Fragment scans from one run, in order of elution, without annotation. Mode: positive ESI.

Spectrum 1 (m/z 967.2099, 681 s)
top [> 60 %]: [307.2649]
high [25–60 %]: [967.1989]
mid [5–25 %]: [133.0874 165.0926 245.2279 263.2355 308.2689 657.3679 919.5917 920.6031 965.6773]
low [≤ 5 %]: [177.1123 307.2147 309.2750 613.3422]

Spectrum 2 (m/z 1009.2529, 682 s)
top [> 60 %]: [307.2630]
mid [5–25 %]: [133.0875 245.2272 263.2376 308.2660 309.2761 745.4135]
low [≤ 5 %]: [221.1393 264.2407 746.4291]

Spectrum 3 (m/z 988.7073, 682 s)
top [> 60 %]: [307.2630 988.7095]
mid [5–25 %]: [133.0860 177.1142 245.2274 263.2370 308.2668 309.2778 701.3863 963.6105 964.6341]
low [≤ 5 %]: [165.0915 657.3663]

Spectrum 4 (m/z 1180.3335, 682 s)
top [> 60 %]: [307.2634]
high [25–60 %]: [1180.3199]
mid [5–25 %]: [89.0612 133.0870 177.1114 245.2280 263.2384 281.2481 308.2679]

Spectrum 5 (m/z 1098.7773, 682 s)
top [> 60 %]: [307.2633]
high [25–60 %]: [308.2660 1098.7733]
mid [5–25 %]: [133.0862 177.1116 245.2258 263.2386 264.2394 309.2699]
low [≤ 5 %]: [221.1392]

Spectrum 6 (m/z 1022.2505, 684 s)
top [> 60 %]: [307.2630]
mid [5–25 %]: [133.0853 245.2275 263.2376 308.2681 309.2766 789.4572]
low [≤ 5 %]: [264.2401]

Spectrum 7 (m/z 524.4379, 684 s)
top [> 60 %]: [165.0909 191.1386]
mid [5–25 %]: [88.0776 166.0957 192.1432 205.1227]

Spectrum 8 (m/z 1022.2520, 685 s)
top [> 60 %]: [307.2630]
mid [5–25 %]: [133.0876 245.2266 263.2357 308.2660 309.2793 789.4439]
low [≤ 5 %]: [165.1640 177.1149 548.3587]

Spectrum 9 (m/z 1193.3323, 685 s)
top [> 60 %]: [307.2630]
high [25–60 %]: [1193.3265]
mid [5–25 %]: [133.0865 177.1123 245.2262 263.2379 308.2650 309.2741]
low [≤ 5 %]: [89.0600 264.2387 351.2888]

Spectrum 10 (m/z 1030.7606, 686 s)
top [> 60 %]: [307.2631]
high [25–60 %]: [263.2367]
mid [5–25 %]: [133.0858 245.2253 308.2664 369.2997 548.3533 789.4456 790.4481 833.4663]
low [≤ 5 %]: [177.1120 309.2711]

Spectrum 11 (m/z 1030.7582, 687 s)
top [> 60 %]: [307.2630]
mid [5–25 %]: [133.0849 245.2264 263.2360 308.2663 309.2740 369.2962 548.3552 789.4464 790.4496]
low [≤ 5 %]: [264.2381 833.4683]

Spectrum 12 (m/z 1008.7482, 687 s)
top [> 60 %]: [307.2629]
high [25–60 %]: [263.2365 308.2679]
mid [5–25 %]: [133.0852 177.1143 245.2273 264.2422 309.2762 526.3420 745.4205 746.4257 789.4510 790.4420]
low [≤ 5 %]: [246.2319 311.2932]

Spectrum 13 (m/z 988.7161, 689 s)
top [> 60 %]: [307.2630 988.7095]
mid [5–25 %]: [165.0919 177.1134 191.1393 245.2247 263.2372 264.2380 308.2660 701.4001]
low [≤ 5 %]: [95.0871 133.0815 311.2893 702.3969 745.4199 840.0864]

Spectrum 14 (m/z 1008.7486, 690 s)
top [> 60 %]: [307.2625]
high [25–60 %]: [263.2369]
mid [5–25 %]: [133.0859 245.2253 264.2389 308.2663 526.3423 745.4210 746.4260 789.4431]
low [≤ 5 %]: [309.2781 369.2993]

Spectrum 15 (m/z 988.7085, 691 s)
top [> 60 %]: [307.2632 988.7128]
mid [5–25 %]: [133.0875 165.0894 177.1122 191.1390 245.2245 263.2373 308.2660 701.3918 745.4200]
low [≤ 5 %]: [123.1168 166.0972 311.3033 351.2841]

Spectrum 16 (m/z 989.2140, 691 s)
top [> 60 %]: [307.2630 989.2122]
high [25–60 %]: [263.2370]
mid [5–25 %]: [133.0856 165.0886 177.1115 191.1387 245.2284 264.2397 308.2652 309.2727 701.3935 745.4240 987.6910]
low [≤ 5 %]: [504.3283 702.3981]

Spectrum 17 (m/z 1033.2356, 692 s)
top [> 60 %]: [307.2637 1033.2383]
mid [5–25 %]: [245.2268 263.2360 308.2656 548.3577 789.4451 790.4510]
low [≤ 5 %]: [166.0899 177.1116 264.2446 309.2719 369.2981 548.8525 833.4698]

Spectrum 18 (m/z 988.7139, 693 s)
top [> 60 %]: [307.2632 988.7158]
high [25–60 %]: [263.2374]
mid [5–25 %]: [133.0880 165.0918 179.1830 189.1653 191.1405 245.2270 264.2397 308.2651 504.8434 701.3901 745.4175]
low [≤ 5 %]: [109.1019 177.1133 309.2823 369.2998]

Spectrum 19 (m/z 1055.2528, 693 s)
top [> 60 %]: [307.2621 1055.2510]
mid [5–25 %]: [245.2280 263.2370 264.2413 308.2690 309.2749 833.4699 834.4717]
low [≤ 5 %]: [133.0861 144.0794 281.2472 570.3689 701.3978 745.4141]

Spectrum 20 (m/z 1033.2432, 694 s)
top [> 60 %]: [307.2625 1033.2375]
mid [5–25 %]: [245.2250 263.2376 308.2670 309.2808 548.3510 789.4456 790.4524]
low [≤ 5 %]: [109.1031 133.0871 177.1148 264.2405 369.2993 548.8577 657.3719 833.4728]

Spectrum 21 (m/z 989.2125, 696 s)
top [> 60 %]: [307.2636 989.2106]
high [25–60 %]: [263.2372]
mid [5–25 %]: [165.0910 191.1384 245.2259 308.2649 504.3290 701.3972 702.3973 745.4146 987.6880]
low [≤ 5 %]: [133.0881 177.1131 246.2288 309.2676 369.3032 504.8261]

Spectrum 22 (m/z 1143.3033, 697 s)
top [> 60 %]: [307.2631 1143.3021]
high [25–60 %]: [263.2373 308.2655]
mid [5–25 %]: [89.0619 133.0866 166.0940 177.1102 188.1055 245.2248 309.2750 1053.6040]
low [≤ 5 %]: [264.2414 680.4415 717.4531 1140.8273]

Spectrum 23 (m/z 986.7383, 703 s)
top [> 60 %]: [307.2638]
high [25–60 %]: [263.2372]
mid [5–25 %]: [133.0866 165.0933 245.2262 246.2278 264.2417 308.2693 309.2727 325.2761 369.3013 701.3953 702.4020 745.4150]
low [≤ 5 %]: [155.1405 163.1473 504.8293 746.4122]

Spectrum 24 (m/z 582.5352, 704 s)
top [> 60 %]: [316.2399 582.5378]
mid [5–25 %]: [165.0927 177.0895 317.2457]
low [≤ 5 %]: [189.0898 203.1062 318.2505 357.2801]

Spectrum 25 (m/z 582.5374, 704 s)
top [> 60 %]: [316.2407 582.5376]
mid [5–25 %]: [165.0916 177.0905 317.2460 357.2769]
low [≤ 5 %]: [189.0894 190.1001 203.1065 318.2464]

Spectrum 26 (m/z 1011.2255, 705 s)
top [> 60 %]: [307.2627 1011.2262]
mid [5–25 %]: [245.2263 263.2357 308.2661 309.2750 745.4194 746.4268]
low [≤ 5 %]: [133.0842 165.1639 246.2331 264.2372 369.2969 526.3375 526.8396 789.4531 790.4449 1009.7142]

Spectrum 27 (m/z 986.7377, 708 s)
top [> 60 %]: [307.2626]
high [25–60 %]: [263.2372 308.2681]
mid [5–25 %]: [123.1179 133.0893 177.1131 191.1445 245.2298 264.2401 309.2722 351.2911 369.3035 504.3408 701.3911 702.3982 745.4222]
low [≤ 5 %]: [246.2288 504.8246]

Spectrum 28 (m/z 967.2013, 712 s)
top [> 60 %]: [307.2632 967.1998]
mid [5–25 %]: [133.0912 165.0889 191.1357 245.2300 263.2370 264.2348 308.2670 309.2720 482.3291 657.3613 658.3704 832.5413 963.6301 964.6323]

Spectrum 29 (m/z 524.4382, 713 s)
top [> 60 %]: [165.0919 191.1397]
mid [5–25 %]: [166.0939 192.1386 522.5841]
low [≤ 5 %]: [88.0729]

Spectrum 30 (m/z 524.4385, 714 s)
top [> 60 %]: [165.0907 191.1393]
mid [5–25 %]: [148.0984 166.0952 192.1413 205.1215 522.5970]

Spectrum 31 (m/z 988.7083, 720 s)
top [> 60 %]: [307.2632 988.7094]
mid [5–25 %]: [245.2230 263.2364 308.2657 309.2681 569.3157 701.3932 702.4037 745.4181]
low [≤ 5 %]: [109.1054 133.0882 165.1632 177.1129 179.1787 264.2367 700.4783 746.4207]

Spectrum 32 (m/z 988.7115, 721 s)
top [> 60 %]: [988.7121]
high [25–60 %]: [307.2625]
mid [5–25 %]: [165.0926 245.2215 263.2408 308.2662 309.2691 701.3914 702.4020 745.4163 839.5831]
low [≤ 5 %]: [137.1366 151.1480 264.2375 504.8305]

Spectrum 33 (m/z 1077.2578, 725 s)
top [> 60 %]: [1077.2683]
high [25–60 %]: [307.2630]
mid [5–25 %]: [133.0874 245.2280 263.2350 308.2661 625.3853]
low [≤ 5 %]: [123.1157 144.0716 195.1292 264.2365 309.2674 539.6624 921.5275 922.5305]

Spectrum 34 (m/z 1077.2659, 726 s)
top [> 60 %]: [1077.2659]
high [25–60 %]: [307.2627]
mid [5–25 %]: [133.0862 245.2235 263.2379 308.2667 921.5165]
low [≤ 5 %]: [144.0757 177.1138 189.1626 246.2322 309.2637 614.8823 922.5302]

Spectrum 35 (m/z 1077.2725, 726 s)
top [> 60 %]: [1077.2677]
high [25–60 %]: [307.2640]
mid [5–25 %]: [245.2288 263.2400 308.2667 921.5283]
low [≤ 5 %]: [109.1033 111.1152 133.0881 232.1309 264.2416 614.3925 615.3911 625.4016 928.6464]

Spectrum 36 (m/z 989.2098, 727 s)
top [> 60 %]: [989.2155]
high [25–60 %]: [307.2634]
mid [5–25 %]: [165.0951 191.1422 245.2292 263.2351 308.2683 309.2741 701.3842]
low [≤ 5 %]: [188.1089 699.4598 745.4305]

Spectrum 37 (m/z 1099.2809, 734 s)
top [> 60 %]: [1099.2806]
high [25–60 %]: [307.2634]
mid [5–25 %]: [245.2302 263.2396 308.2664 965.5499]
low [≤ 5 %]: [97.1031 133.0861 147.1179 188.1030 210.1156 264.2423 325.2777 636.4081 647.4048 833.4749 950.6496 966.5518]

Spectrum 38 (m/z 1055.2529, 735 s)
top [> 60 %]: [1055.2479]
high [25–60 %]: [307.2630]
mid [5–25 %]: [263.2364 308.2666 592.3776 745.4229 877.4920]
low [≤ 5 %]: [133.0837 188.1047 309.2710 325.2684 878.5011]

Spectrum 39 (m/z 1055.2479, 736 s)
top [> 60 %]: [1055.2512]
high [25–60 %]: [307.2642]
mid [5–25 %]: [133.0865 263.2344 308.2685 877.4897]
low [≤ 5 %]: [109.1039 245.2241 254.1385 309.2743 325.2679 878.4967]

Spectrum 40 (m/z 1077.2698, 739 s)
top [> 60 %]: [1077.2642]
high [25–60 %]: [307.2634]
mid [5–25 %]: [263.2369 308.2677 921.5252]
low [≤ 5 %]: [133.0875 177.1137 179.1783 188.1046 245.2261 281.2475 325.2751 385.2556 614.3911 614.8918 701.3980 789.4485 922.5250]

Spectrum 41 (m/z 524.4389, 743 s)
top [> 60 %]: [165.0913 191.1396]
mid [5–25 %]: [166.0953 192.1401 205.1227 522.5919]
low [≤ 5 %]: [165.0607]

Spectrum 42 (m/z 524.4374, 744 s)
top [> 60 %]: [165.0921 191.1399]
mid [5–25 %]: [148.0999 166.0938 192.1435 522.6005]
low [≤ 5 %]: [191.1065]

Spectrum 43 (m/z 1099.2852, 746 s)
top [> 60 %]: [1099.2789]
high [25–60 %]: [307.2633]
mid [5–25 %]: [133.0821 263.2389 308.2652 965.5594]
low [≤ 5 %]: [177.1117 245.2251 246.2250 309.2726 636.4146 636.9001 833.4875 877.5130 966.5537 1096.8075]

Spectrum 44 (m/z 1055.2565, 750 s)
top [> 60 %]: [1055.2529]
high [25–60 %]: [307.2622]
mid [5–25 %]: [263.2374 308.2659 877.4957 878.5067]
low [≤ 5 %]: [95.0878 133.0869 166.0882 245.2254 246.2376 309.2759 592.3864 592.8830 603.8714 906.1134 921.5134 1053.7506]

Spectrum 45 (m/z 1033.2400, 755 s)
top [> 60 %]: [1033.2397]
high [25–60 %]: [307.2646]
mid [5–25 %]: [263.2361 308.2686 833.4713 834.4802]
low [≤ 5 %]: [165.0902 166.0913 245.2241 325.2687 570.3692 570.8698 613.3436 645.5145 877.4974]

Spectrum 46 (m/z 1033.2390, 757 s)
top [> 60 %]: [1033.2379]
high [25–60 %]: [307.2644]
mid [5–25 %]: [245.2269 263.2373 308.2678 570.3676 833.4697 834.4702]
low [≤ 5 %]: [123.1180 133.0887 232.1337 264.2395 281.2478 325.2741 570.8711 581.3560 701.4022 884.1152]

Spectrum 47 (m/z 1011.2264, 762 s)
top [> 60 %]: [1011.2259]
high [25–60 %]: [307.2621]
mid [5–25 %]: [263.2355 308.2662 789.4456 861.6097]
low [≤ 5 %]: [97.1021 133.0987 245.2264 309.2820 548.3663 790.4468]

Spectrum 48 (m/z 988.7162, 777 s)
top [> 60 %]: [988.7158]
high [25–60 %]: [307.2632]
mid [5–25 %]: [133.0850 166.0894 245.2272 263.2368 264.2416 308.2708 325.2726 526.3354 745.4271 746.4221 789.4493]
low [≤ 5 %]: [165.1617 188.1026]

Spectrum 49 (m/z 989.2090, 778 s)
top [> 60 %]: [989.2133]
high [25–60 %]: [307.2646]
mid [5–25 %]: [133.0870 245.2248 263.2378 308.2696 745.4272 790.4376]
low [≤ 5 %]: [144.0793 246.2275 309.2727 526.3442 526.8309 699.4557 746.3931 746.4301 789.4537]

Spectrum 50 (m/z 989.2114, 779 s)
top [> 60 %]: [989.2118]
high [25–60 %]: [307.2646]
mid [5–25 %]: [245.2262 263.2386 308.2671 745.4172 746.4214 789.4398]
low [≤ 5 %]: [133.0853 166.0904 177.1129 246.2297 264.2428 309.2770 325.2746 526.3405 613.3414 645.5084]

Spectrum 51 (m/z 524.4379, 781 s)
top [> 60 %]: [165.0913 191.1397]
mid [5–25 %]: [148.0994 166.0945 192.1438]
low [≤ 5 %]: [205.1190 522.5984]

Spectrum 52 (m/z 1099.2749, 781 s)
top [> 60 %]: [1099.2761]
high [25–60 %]: [307.2636]
mid [5–25 %]: [133.0857 239.1519 245.2302 263.2384 308.2612]
low [≤ 5 %]: [178.1171 283.1711 309.2777 921.5151 922.5579 1096.7800]

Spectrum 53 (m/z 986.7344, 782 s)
top [> 60 %]: [307.2647]
high [25–60 %]: [263.2378 745.4188]
mid [5–25 %]: [133.0895 177.1106 245.2262 246.2283 264.2400 281.2485 308.2662 325.2756 526.3446 526.8460 537.3482 613.3398 746.4302 789.4404 790.4564]

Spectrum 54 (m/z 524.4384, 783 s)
top [> 60 %]: [165.0915 191.1395]
mid [5–25 %]: [166.0955 192.1426]
low [≤ 5 %]: [148.0981 522.5941]

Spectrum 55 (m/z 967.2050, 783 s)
top [> 60 %]: [967.2013]
high [25–60 %]: [307.2641]
mid [5–25 %]: [165.0900 191.1397 245.2277 263.2371 308.2679 504.3262 701.3954 702.3977 745.4209]
low [≤ 5 %]: [133.0862 192.1422 264.2430 309.2713 325.2729 504.8251 965.6657]

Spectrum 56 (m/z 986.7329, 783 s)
top [> 60 %]: [307.2630]
high [25–60 %]: [263.2364 745.4193]
mid [5–25 %]: [133.0856 165.0931 177.1111 188.1047 245.2268 264.2396 308.2660 325.2751 526.3395 526.8441 657.3723 746.4222 747.4215 789.4512 790.4495]

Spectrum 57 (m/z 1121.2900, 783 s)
top [> 60 %]: [1121.2881]
high [25–60 %]: [307.2629]
mid [5–25 %]: [133.0840 195.1221 239.1485 263.2359 308.2673 877.4979]
low [≤ 5 %]: [89.0603 144.0775 165.0914 166.0888 245.2275 264.2392 281.2461 309.2796 833.4738 1118.8152]

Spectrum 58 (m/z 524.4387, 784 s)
top [> 60 %]: [165.0913 191.1392]
mid [5–25 %]: [166.0941 192.1430]

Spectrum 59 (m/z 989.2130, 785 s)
top [> 60 %]: [989.2131]
high [25–60 %]: [307.2640]
mid [5–25 %]: [245.2263 263.2378 308.2668 745.4202 746.4257 789.4467]
low [≤ 5 %]: [133.0863 165.0923 191.1404 246.2292 264.2393 309.2727 325.2742 526.3427 526.8450 790.4515]

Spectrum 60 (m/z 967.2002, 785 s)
top [> 60 %]: [967.2000]
high [25–60 %]: [307.2632]
mid [5–25 %]: [133.0855 165.0908 191.1388 245.2257 263.2370 308.2667 701.3940 745.4188]
low [≤ 5 %]: [264.2407 309.2781 325.2738 504.3259 569.3166 702.3979 746.4202 965.6717]

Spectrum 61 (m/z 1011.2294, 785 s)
top [> 60 %]: [1011.2258]
high [25–60 %]: [307.2632]
mid [5–25 %]: [133.0872 245.2258 263.2377 308.2677 548.3563 789.4453 790.4506]
low [≤ 5 %]: [165.0905 166.0917 191.1397 264.2408 309.2718 548.8553 657.3677 701.3925 833.4728]

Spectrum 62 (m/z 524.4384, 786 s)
top [> 60 %]: [165.0913 191.1391]
mid [5–25 %]: [166.0950 192.1420]
low [≤ 5 %]: [88.0769]

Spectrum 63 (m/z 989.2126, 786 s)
top [> 60 %]: [989.2117]
high [25–60 %]: [307.2636]
mid [5–25 %]: [245.2262 263.2364 308.2669 745.4197 746.4201 789.4448]
low [≤ 5 %]: [133.0861 165.0915 264.2420 309.2744 325.2728 526.3431 526.8435 613.3424 985.6583 985.9921]

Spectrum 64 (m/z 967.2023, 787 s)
top [> 60 %]: [967.1992]
high [25–60 %]: [307.2633]
mid [5–25 %]: [165.0914 191.1401 245.2264 263.2373 308.2664 701.3948 702.3977 745.4193 965.6594]
low [≤ 5 %]: [133.0870 264.2390 309.2750 504.3279 746.4218 964.9833 965.3187]

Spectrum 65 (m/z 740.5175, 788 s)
top [> 60 %]: [740.5153]
high [25–60 %]: [307.2627]
mid [5–25 %]: [133.0858 308.2649 497.3435 541.3712 542.3771 559.3449 559.8451 581.3593 603.5342 699.4648]
low [≤ 5 %]: [89.0607 195.1228 245.2278 263.2366 428.2331 585.3975]

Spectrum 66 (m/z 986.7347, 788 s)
top [> 60 %]: [307.2632]
high [25–60 %]: [263.2365 745.4190]
mid [5–25 %]: [133.0873 166.0902 245.2264 264.2404 308.2657 309.2736 325.2746 526.3426 746.4264 789.4437 984.9894]
low [≤ 5 %]: [177.1128 526.8459 613.3390]

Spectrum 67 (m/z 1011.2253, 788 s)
top [> 60 %]: [307.2633 1011.2245]
mid [5–25 %]: [133.0866 245.2263 263.2368 308.2670 701.3966 789.4468 790.4503 1009.3436 1009.6768]
low [≤ 5 %]: [177.1121 309.2702 325.2734 548.3539 657.3696 1008.6583 1009.0052]

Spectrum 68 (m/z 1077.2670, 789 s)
top [> 60 %]: [307.2631 1077.2640]
mid [5–25 %]: [89.0611 133.0862 177.1123 239.1488 245.2258 263.2377 283.1754 308.2651 1074.7819]
low [≤ 5 %]: [309.2747 701.3923 745.4175 877.4984 1073.7206 1074.2837 1075.2819]

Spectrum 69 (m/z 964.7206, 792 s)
top [> 60 %]: [307.2632]
high [25–60 %]: [263.2371]
mid [5–25 %]: [89.0623 133.0860 177.1129 245.2263 264.2408 308.2654 309.2777 701.3954 745.4204]
low [≤ 5 %]: [163.1485 481.2604 696.4374 702.3927]

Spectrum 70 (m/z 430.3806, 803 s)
top [> 60 %]: [165.0911]
mid [5–25 %]: [164.0826 166.0945 205.1226 430.3809]

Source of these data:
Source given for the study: food metagenome
Mass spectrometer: maXis
Extract: ethanol-water (9:1)
Food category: beverage_nonalcoholic
Method: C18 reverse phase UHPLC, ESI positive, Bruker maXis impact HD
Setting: liquid
Material: beverage
Title: GFOP - Food - Beverage - Data set 1
Accession: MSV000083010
